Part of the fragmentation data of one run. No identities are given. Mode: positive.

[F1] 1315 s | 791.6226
[184.0580, 10000]; [185.0374, 3193]; [186.0493, 2017]; [762.0787, 357]

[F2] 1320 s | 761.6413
[184.0847, 10000]; [185.0331, 1732]; [742.6749, 1569]; [743.6854, 383]

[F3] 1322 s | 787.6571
[184.0745, 10000]; [185.0763, 2615]; [769.7199, 2512]; [186.0569, 994]

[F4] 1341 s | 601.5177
[601.5121, 10000]; [545.4659, 8364]; [527.4730, 7017]; [319.2556, 3086]; [509.4706, 2908]
[263.2439, 2695]; [339.2677, 2632]; [583.5292, 2316]; [265.2567, 2296]; [245.2097, 1450]

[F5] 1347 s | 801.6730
[184.0359, 10000]; [184.9743, 2190]; [783.6504, 2019]; [782.6678, 979]; [185.9865, 593]

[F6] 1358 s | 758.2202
[281.0510, 10000]; [341.0175, 7163]; [184.0733, 4963]; [415.0366, 4814]; [221.0843, 4465]
[299.0616, 4409]; [149.0448, 4243]; [355.0700, 4045]; [359.0284, 3181]; [147.0656, 2546]

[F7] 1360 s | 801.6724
[184.0809, 10000]; [185.0595, 2233]; [783.6931, 1953]; [782.7433, 751]; [186.0701, 713]

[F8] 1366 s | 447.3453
[290.1212, 10000]; [141.0838, 8579]; [289.1152, 6421]; [142.0871, 4709]; [85.0713, 3391]
[308.2082, 3208]; [99.0765, 2703]; [307.1602, 2329]; [447.3462, 1050]; [86.1006, 889]

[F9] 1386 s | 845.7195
[184.0731, 10000]; [789.3373, 7090]; [733.2733, 3284]; [788.3397, 1538]; [732.2715, 1367]
[185.0778, 784]; [186.0780, 647]; [93.9347, 573]; [496.5645, 461]; [790.8553, 424]

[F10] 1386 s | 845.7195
[789.4009, 10000]; [788.3072, 1710]; [827.5475, 1204]; [790.4547, 1153]; [836.3716, 951]
[662.6373, 854]; [184.1360, 698]; [607.4124, 670]; [809.7781, 504]; [816.0793, 491]

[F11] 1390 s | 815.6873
[184.0440, 10000]; [185.0159, 1853]; [796.7819, 1534]; [797.7684, 1298]; [186.0435, 359]

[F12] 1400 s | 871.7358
[184.0731, 10000]; [688.5511, 5522]; [825.6122, 2388]; [635.3919, 2244]; [185.0764, 1591]
[599.4407, 1464]; [104.1066, 1220]; [540.3635, 967]; [853.6101, 922]; [612.6125, 740]

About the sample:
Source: Homo sapiens
Run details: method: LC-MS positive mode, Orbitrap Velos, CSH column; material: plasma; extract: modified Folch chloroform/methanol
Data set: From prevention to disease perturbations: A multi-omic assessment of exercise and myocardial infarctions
